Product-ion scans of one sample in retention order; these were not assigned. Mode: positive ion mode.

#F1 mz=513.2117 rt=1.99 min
m/z 184.0739 [0.067] 185.0753 [0.033] 186.0804 [0.040] 457.1511 [1.000] 494.3466 [0.048] 495.3559 [0.034] 513.2133 [0.303].

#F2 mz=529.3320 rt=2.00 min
m/z 86.0968 [0.012] 104.1083 [0.092] 162.9450 [0.019] 184.0736 [0.021] 240.1032 [0.035] 260.9284 [0.012] 316.9526 [0.010] 327.2753 [0.010] 327.2905 [0.056] 346.9755 [0.028] 366.1875 [0.025] 433.2009 [0.022] 433.2677 [0.028] 445.2001 [0.034] 470.2730 [0.032] 473.1223 [0.134] 489.2276 [0.021] 492.2763 [0.053] 492.3413 [0.149] 499.7895 [0.045] 499.8060 [0.013] 529.3284 [1.000].

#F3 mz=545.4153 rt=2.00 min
m/z 104.1059 [0.085] 184.0745 [0.053] 337.2080 [0.061] 405.2658 [0.045] 485.2612 [0.098] 486.2657 [0.769] 486.2999 [0.049] 487.2069 [0.049] 503.3013 [0.075] 510.3612 [0.075] 527.4041 [0.191] 545.4173 [1.000].

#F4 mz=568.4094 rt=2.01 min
m/z 104.1075 [0.041] 184.0732 [0.114] 492.3459 [0.077] 510.3546 [1.000] 568.4039 [0.101].

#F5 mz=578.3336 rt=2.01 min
m/z 88.1138 [0.489] 184.0775 [0.071] 228.9982 [0.070] 435.1718 [0.284] 449.1545 [0.042] 491.2478 [0.044] 510.3436 [0.030] 518.3342 [0.045] 529.3350 [0.045] 578.3314 [1.000].

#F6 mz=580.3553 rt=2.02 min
m/z 119.0818 [0.017] 146.0758 [0.016] 184.0737 [0.359] 415.1975 [0.016] 435.1610 [0.022] 522.3483 [0.079] 549.3134 [0.012] 580.3596 [1.000].

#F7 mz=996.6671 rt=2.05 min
m/z 435.1704 [0.117] 489.2474 [0.032] 491.2294 [0.075] 510.3652 [0.031] 530.3594 [0.058] 532.3402 [0.114] 533.3325 [0.042] 548.3081 [0.847] 617.4712 [0.038] 936.4907 [0.027] 996.6552 [1.000].

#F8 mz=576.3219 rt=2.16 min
m/z 88.1135 [0.166] 119.0862 [0.157] 133.0651 [0.039] 235.1518 [0.018] 263.1296 [0.072] 307.1171 [0.016] 397.1995 [0.048] 411.1825 [0.024] 433.1449 [0.012] 531.2764 [0.294] 576.3260 [1.000].

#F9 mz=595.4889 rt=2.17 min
m/z 59.0638 [0.052] 173.1238 [0.267] 184.0724 [0.344] 279.2296 [0.170] 293.2507 [0.116] 375.3422 [0.066] 391.3650 [0.167] 453.1757 [0.216] 471.1808 [0.147] 493.3206 [0.150] 498.0826 [0.226] 519.8487 [0.154] 535.1826 [0.860] 535.2082 [0.235] 535.3281 [0.626] 541.4462 [0.236] 542.4696 [0.315] 551.1938 [0.238] 559.4691 [1.000] 560.4714 [0.778] 577.4729 [0.528] 577.4971 [0.674].

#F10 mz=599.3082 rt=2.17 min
m/z 69.0463 [0.173] 111.0940 [0.018] 119.0852 [0.240] 219.1756 [0.173] 219.1903 [0.032] 263.1289 [0.070] 411.1780 [0.123] 470.2438 [0.075] 493.1765 [0.077] 494.9410 [0.058] 531.2802 [0.571] 599.3112 [1.000].

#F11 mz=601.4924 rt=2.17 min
m/z 71.0610 [0.006] 119.0856 [0.012] 321.2660 [0.045] 323.2853 [0.025] 345.2095 [0.159] 455.2481 [0.015] 481.1387 [0.005] 533.2772 [0.016] 541.2951 [0.005] 541.3558 [0.021] 541.3755 [0.005] 583.3101 [0.022] 583.4549 [0.017] 583.5026 [0.039] 584.4500 [0.022] 601.4996 [1.000].

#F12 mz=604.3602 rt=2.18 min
m/z 73.0782 [0.037] 74.0966 [0.152] 119.0829 [0.026] 531.2822 [0.099] 604.3615 [1.000].

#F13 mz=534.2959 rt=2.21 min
m/z 119.0846 [0.173] 120.0905 [0.143] 121.0937 [0.035] 131.0863 [0.071] 133.0602 [0.033] 135.0807 [0.147] 184.0729 [0.053] 195.1100 [0.039] 207.1262 [0.044] 237.1640 [1.000] 244.9953 [0.053] 279.1243 [0.108] 281.1382 [0.106] 321.0258 [0.059] 377.0904 [0.097] 433.1546 [0.920] 478.2114 [0.053] 517.2974 [0.266].

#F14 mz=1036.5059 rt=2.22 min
m/z 119.0855 [0.036] 397.1994 [0.063] 531.2719 [1.000] 548.2972 [0.358] 1036.5109 [0.252].

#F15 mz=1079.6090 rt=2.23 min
m/z 119.0852 [0.064] 307.1185 [0.031] 397.2005 [0.088] 398.2038 [0.042] 411.1799 [0.035] 531.2729 [1.000] 532.2772 [0.953] 547.3549 [0.034] 548.2978 [0.377] 549.3029 [0.387].

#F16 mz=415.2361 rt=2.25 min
m/z 295.1945 [1.000] 313.2067 [0.507] 331.2088 [0.050] 355.2142 [0.229] 373.2231 [0.121].

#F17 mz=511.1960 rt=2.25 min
m/z 104.1060 [0.013] 125.0020 [0.014] 184.0716 [0.062] 184.0821 [0.022] 233.1840 [0.010] 295.1953 [0.022] 453.1888 [0.027] 455.1230 [0.127] 455.1425 [0.159] 473.1430 [0.035] 492.3410 [0.007] 511.1987 [1.000].

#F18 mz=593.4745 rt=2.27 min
m/z 277.2182 [0.053] 279.2330 [0.101] 295.1931 [0.074] 295.2323 [0.062] 296.2050 [0.026] 319.1960 [0.073] 389.3409 [0.048] 403.3566 [0.085] 426.3452 [0.044] 460.3906 [0.026] 522.4528 [0.042] 532.2715 [0.028] 533.3514 [0.028] 539.4454 [0.039] 540.4648 [0.028] 551.2082 [0.036] 552.4417 [0.212] 557.4518 [0.129] 558.4599 [0.441] 575.4654 [0.234] 576.4651 [0.187] 593.4724 [1.000].

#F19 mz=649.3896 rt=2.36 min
m/z 118.0859 [0.049] 184.0763 [0.546] 295.1993 [0.154] 524.3695 [0.205] 562.3209 [0.424] 589.2649 [0.434] 589.3978 [0.109] 617.5005 [1.000].

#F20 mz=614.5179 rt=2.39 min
m/z 133.0867 [0.050] 279.2266 [0.070] 280.2357 [0.078] 392.3554 [0.145] 393.3612 [0.086] 401.3356 [0.053] 405.3690 [0.076] 406.3707 [0.064] 407.3752 [0.130] 418.3461 [0.065] 431.0617 [0.071] 437.3534 [0.084] 527.3892 [0.061] 543.4592 [0.096] 544.3470 [0.171] 554.3285 [0.143] 561.4722 [0.404] 561.5123 [0.054] 578.4907 [0.131] 579.4902 [1.000] 596.5046 [0.074] 597.4947 [0.605].

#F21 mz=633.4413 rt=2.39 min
m/z 59.0653 [0.014] 102.1282 [0.012] 103.0882 [0.018] 442.2580 [0.013] 453.1800 [0.026] 616.5210 [0.045] 633.4468 [1.000].

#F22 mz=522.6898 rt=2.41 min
m/z 104.1082 [0.357] 184.0729 [1.000] 290.1893 [0.056] 341.3029 [0.030] 504.3430 [0.601] 504.4195 [0.147].

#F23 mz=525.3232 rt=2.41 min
m/z 86.0980 [0.051] 104.1081 [0.228] 105.1107 [0.051] 125.0003 [0.079] 184.0739 [1.000] 185.0770 [0.242] 342.3069 [0.056] 506.3601 [0.072] 507.3628 [0.418].

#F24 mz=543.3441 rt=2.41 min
m/z 86.0985 [0.016] 104.1078 [0.104] 162.9474 [0.029] 184.0715 [0.018] 236.9859 [0.013] 260.9214 [0.014] 296.0595 [0.016] 316.9494 [0.026] 334.9526 [0.013] 341.3075 [0.072] 346.9566 [0.012] 403.2005 [0.012] 447.2188 [0.016] 447.2816 [0.018] 459.2184 [0.045] 477.2321 [0.014] 503.2438 [0.022] 506.2910 [0.032] 506.3600 [0.178] 507.3692 [0.016] 513.8131 [0.087] 543.3445 [1.000].

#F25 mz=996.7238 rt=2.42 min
m/z 104.1066 [0.057] 487.2726 [0.060] 488.2820 [0.042] 524.3540 [0.058] 524.3771 [0.036] 546.3526 [1.000] 547.3616 [0.130] 548.3516 [0.098] 562.3308 [0.082] 618.4869 [0.039] 714.4446 [0.034] 996.7191 [0.192].

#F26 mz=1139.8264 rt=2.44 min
m/z 487.2675 [0.031] 487.2986 [0.031] 524.3452 [0.113] 524.3730 [0.129] 545.3546 [0.131] 546.3530 [1.000] 547.3583 [0.660] 562.3199 [0.067] 563.3311 [0.117] 617.4730 [0.122] 1121.7026 [0.071] 1121.7329 [0.047] 1121.7648 [0.224] 1139.8260 [0.830].

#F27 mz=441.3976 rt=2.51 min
m/z 321.2105 [1.000] 339.2211 [0.317] 381.2324 [0.228].

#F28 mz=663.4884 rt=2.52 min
m/z 321.2109 [0.926] 339.2221 [0.297] 381.2320 [0.072] 603.4645 [1.000].

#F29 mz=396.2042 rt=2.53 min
m/z 55.0568 [0.031] 101.0611 [0.097] 113.1349 [0.048] 119.0726 [0.033] 149.0240 [1.000] 249.0770 [0.158] 261.1465 [0.074] 336.1840 [0.655] 354.1852 [0.064] 354.2019 [0.239] 379.2008 [0.173] 379.2208 [0.233] 379.2417 [0.044].

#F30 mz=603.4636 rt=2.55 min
m/z 219.1700 [0.040] 321.2106 [1.000] 322.2577 [0.031] 339.2219 [0.305] 413.1790 [0.052] 483.1882 [0.038] 501.1658 [0.038] 585.4913 [0.031] 603.4658 [0.679].

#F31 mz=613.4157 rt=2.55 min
m/z 219.1780 [0.058] 263.2346 [0.082] 279.2317 [0.308] 280.2330 [0.198] 297.2423 [0.118] 298.2457 [0.119] 315.2527 [0.171] 316.2568 [0.084] 378.2032 [0.082] 391.3555 [0.054] 392.3571 [0.121] 405.3733 [0.056] 406.3779 [0.150] 435.3464 [0.096] 436.3531 [0.203] 540.3069 [0.098] 559.4673 [0.114] 560.4746 [0.479] 577.4824 [0.258] 578.4844 [1.000] 595.4978 [0.117] 596.4968 [0.582].

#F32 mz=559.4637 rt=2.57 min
m/z 231.1922 [0.325] 241.0691 [0.083] 277.2197 [0.356] 353.2035 [0.402] 355.2554 [0.101] 375.3180 [0.207] 433.1560 [1.000] 541.4974 [0.373] 542.2105 [0.933] 557.6110 [0.252].

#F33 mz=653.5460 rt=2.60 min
m/z 59.0631 [0.114] 184.0761 [0.061] 580.2307 [0.051] 581.2419 [0.281] 636.3088 [0.051] 637.3033 [1.000] 653.5421 [0.666].

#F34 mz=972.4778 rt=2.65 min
m/z 581.2420 [0.155] 637.3046 [1.000] 654.3307 [0.245] 972.4800 [0.168].

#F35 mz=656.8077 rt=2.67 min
m/z 526.1841 [0.043] 527.1861 [0.096] 581.2414 [0.031] 582.2440 [0.103] 583.2482 [0.449] 637.3039 [0.065] 639.3114 [1.000].

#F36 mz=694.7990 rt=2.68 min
m/z 525.1852 [0.112] 579.5292 [1.000] 581.2334 [0.210] 614.5250 [0.040] 633.4348 [0.041] 634.4300 [0.213] 637.3033 [0.396] 637.3386 [0.144] 656.2847 [0.133] 665.2814 [0.056] 686.2880 [0.221] 694.8042 [0.420].

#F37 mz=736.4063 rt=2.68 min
m/z 83.0891 [0.015] 100.1124 [0.078] 548.1180 [0.024] 674.3039 [0.020] 706.7861 [0.020] 736.4117 [1.000].

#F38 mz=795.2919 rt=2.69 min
m/z 581.2456 [0.047] 637.3033 [0.262] 654.3319 [0.118] 735.2695 [1.000] 753.2812 [0.260] 795.2933 [0.063].

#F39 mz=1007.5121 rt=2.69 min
m/z 88.1124 [0.095] 581.2454 [0.167] 581.2649 [0.065] 637.3051 [1.000] 638.3031 [0.099] 654.3264 [0.184] 724.4116 [0.753] 737.2957 [0.033] 947.5135 [0.225] 965.5000 [0.037] 998.9138 [0.043] 1007.5247 [0.210].

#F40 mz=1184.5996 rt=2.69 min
m/z 397.2003 [0.055] 411.1830 [0.039] 531.2734 [1.000] 548.2991 [0.134] 637.3024 [0.062] 1184.5974 [0.444].

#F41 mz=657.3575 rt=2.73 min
m/z 527.1852 [0.044] 528.1862 [0.058] 581.2402 [0.057] 582.2446 [0.041] 583.2449 [0.144] 584.2484 [0.338] 637.3022 [0.108] 638.3042 [0.068] 639.3102 [0.124] 640.3118 [1.000].

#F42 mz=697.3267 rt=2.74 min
m/z 525.1771 [0.075] 581.2404 [0.385] 637.3028 [1.000] 638.3104 [0.040].

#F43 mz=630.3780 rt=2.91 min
m/z 55.0598 [0.022] 100.1134 [0.143] 119.0853 [0.093] 133.0634 [0.027] 235.1515 [0.016] 263.1212 [0.057] 355.0751 [0.040] 372.1060 [0.015] 397.2016 [0.082] 411.1805 [0.027] 510.2934 [0.033] 531.2732 [0.463] 570.3240 [0.025] 570.3493 [0.019] 613.4370 [0.020] 630.3779 [1.000].

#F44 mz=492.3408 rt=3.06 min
m/z 57.0742 [0.035] 102.1282 [0.104] 251.0470 [0.407] 307.1079 [0.525] 320.3342 [0.189] 338.3628 [0.063] 363.1688 [0.772] 369.0023 [0.044] 419.2377 [0.323] 475.3001 [1.000] 492.3429 [0.795].

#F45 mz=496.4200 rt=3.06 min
m/z 88.1117 [0.033] 89.0618 [0.084] 119.0879 [0.058] 125.0060 [0.059] 133.0849 [0.286] 177.1103 [0.177] 184.0716 [0.608] 239.1505 [0.055] 283.1750 [1.000] 375.9273 [0.275] 443.3602 [0.205] 443.3835 [0.112] 461.3938 [0.171] 478.3162 [0.194] 478.3440 [0.039] 479.3861 [0.505].

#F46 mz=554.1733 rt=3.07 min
m/z 207.0343 [0.076] 223.0639 [0.301] 225.0425 [0.045] 266.9978 [0.178] 268.9771 [0.054] 281.0526 [0.267] 285.0082 [0.080] 297.0841 [0.060] 299.0598 [0.058] 341.0194 [0.041] 355.0706 [0.687] 371.1006 [1.000] 429.0810 [0.038] 445.1201 [0.043] 519.1392 [0.071] 537.1499 [0.099] 554.1788 [0.191].

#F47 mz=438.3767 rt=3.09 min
m/z 71.0871 [0.099] 88.1130 [0.055] 89.0624 [0.401] 133.0880 [0.304] 143.1067 [0.140] 187.9266 [0.120] 239.1343 [0.408] 239.1472 [1.000] 256.9641 [0.446] 279.1586 [0.147] 316.9787 [0.104] 377.9769 [0.057] 403.3571 [0.353] 421.3484 [0.842] 438.3756 [0.706].

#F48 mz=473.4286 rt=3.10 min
m/z 59.0656 [0.198] 88.1153 [1.000] 413.1992 [0.075] 413.2630 [0.374].

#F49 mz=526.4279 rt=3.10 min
m/z 89.0621 [0.030] 133.0864 [0.182] 177.1158 [0.084] 327.2049 [0.543] 463.4419 [0.068] 509.2152 [0.214] 509.3410 [0.143] 509.4206 [0.535] 526.4267 [1.000].

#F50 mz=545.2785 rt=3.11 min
m/z 165.0335 [0.069] 183.0359 [0.065] 183.0490 [0.048] 229.0046 [0.464] 361.0962 [0.091] 379.1063 [0.336] 435.1676 [1.000] 483.2023 [0.079].

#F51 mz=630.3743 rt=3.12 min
m/z 83.0876 [0.067] 100.1123 [0.289] 119.0850 [0.181] 243.1040 [0.115] 371.0940 [0.213] 508.1616 [0.041] 531.2710 [1.000] 531.3038 [0.085].

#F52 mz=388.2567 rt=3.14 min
m/z 119.0845 [0.090] 131.0885 [0.038] 177.1092 [0.044] 207.1152 [0.048] 220.1259 [0.311] 235.1491 [1.000] 236.1188 [0.050] 237.1575 [0.068] 237.1645 [0.371] 251.1365 [0.175] 265.1628 [0.149] 328.2191 [0.060] 371.2183 [0.064] 371.2365 [0.293] 388.2514 [0.109] 388.2601 [0.120].

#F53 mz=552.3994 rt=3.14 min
m/z 119.0861 [0.044] 125.0003 [0.060] 184.0745 [0.986] 535.2748 [0.062] 552.3986 [1.000].

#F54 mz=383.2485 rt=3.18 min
m/z 323.2259 [1.000] 341.2357 [0.449] 359.2496 [0.037] 383.2531 [0.273].

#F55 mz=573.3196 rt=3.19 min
m/z 119.0822 [0.037] 133.0987 [0.058] 133.1051 [0.039] 161.1330 [0.203] 263.1330 [0.055] 397.1972 [0.075] 411.1746 [0.068] 439.2457 [0.035] 555.3220 [0.079] 573.3237 [1.000].

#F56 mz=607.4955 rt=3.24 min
m/z 165.0913 [0.048] 323.2275 [1.000] 335.1819 [0.035] 341.2383 [0.401] 367.2782 [0.072] 431.3879 [0.224] 547.2435 [0.088] 590.4750 [0.061] 605.5828 [0.046] 607.4940 [0.988].

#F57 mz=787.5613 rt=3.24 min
m/z 309.2112 [0.151] 327.2196 [0.075] 383.2465 [0.096] 401.2605 [0.053] 443.2689 [1.000] 461.2689 [0.037] 635.4944 [0.089] 653.5049 [0.057] 667.5154 [0.255] 727.5356 [0.423] 787.5581 [0.591].

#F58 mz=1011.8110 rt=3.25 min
m/z 309.2104 [0.041] 635.4916 [0.031] 653.4977 [0.034] 667.5170 [1.000] 685.5274 [0.051] 727.5372 [0.127] 1011.8096 [0.965].

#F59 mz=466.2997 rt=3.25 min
m/z 109.1034 [0.175] 161.0128 [0.053] 324.2177 [0.151] 393.0806 [0.249] 406.2188 [0.169] 406.2275 [0.380] 431.2610 [1.000] 431.3521 [0.522] 449.1275 [0.710] 449.2592 [0.266] 449.2839 [0.266] 466.3004 [0.271].

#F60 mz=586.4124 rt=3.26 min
m/z 119.0863 [0.205] 135.0783 [0.044] 219.1770 [0.032] 273.2524 [0.059] 279.2321 [0.071] 281.1394 [0.071] 289.2487 [0.092] 302.3048 [0.085] 435.3166 [0.043] 466.2513 [0.045] 569.3819 [1.000] 569.4808 [0.031] 586.4153 [0.437].

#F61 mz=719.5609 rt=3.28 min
m/z 140.0735 [0.011] 184.0731 [0.037] 184.0890 [0.013] 185.0746 [0.006] 187.0788 [0.006] 413.2743 [0.038] 599.4664 [0.011] 659.2897 [0.029] 677.2855 [0.035] 684.4386 [0.024] 719.5585 [1.000].

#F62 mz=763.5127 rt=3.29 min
m/z 163.1194 [0.011] 309.2120 [0.113] 327.2173 [0.044] 327.2288 [0.023] 383.2475 [0.117] 401.2511 [0.098] 419.2122 [0.056] 419.2339 [0.037] 437.2322 [0.045] 475.2961 [0.023] 475.3235 [0.032] 602.3655 [0.020] 635.4872 [0.134] 635.5116 [0.023] 653.5023 [0.261] 667.5099 [0.070] 703.4667 [0.051] 703.5259 [0.011] 727.5355 [0.322] 763.5148 [1.000].

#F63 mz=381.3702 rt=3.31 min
m/z 89.0589 [0.078] 154.9283 [0.226] 172.9448 [0.383] 196.1275 [0.255] 200.9688 [0.177] 214.9457 [0.122] 214.9882 [0.091] 258.9911 [0.100] 260.9610 [0.772] 278.9720 [0.599] 321.0193 [0.149] 321.2064 [0.186] 323.2285 [1.000] 323.2448 [0.224] 335.2196 [0.076] 338.9873 [0.335] 341.2420 [0.154] 363.3254 [0.079] 363.3579 [0.357] 364.2043 [0.119] 364.3159 [0.327] 381.3708 [0.162].

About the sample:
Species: Homo sapiens
Sample: time: visit 4; clinical group: metabolic syndrome; material: plasma
Study: Metabolomics Workbench ST000663 - GNPS - Metabolic Syndrome Plasma Lipidomics
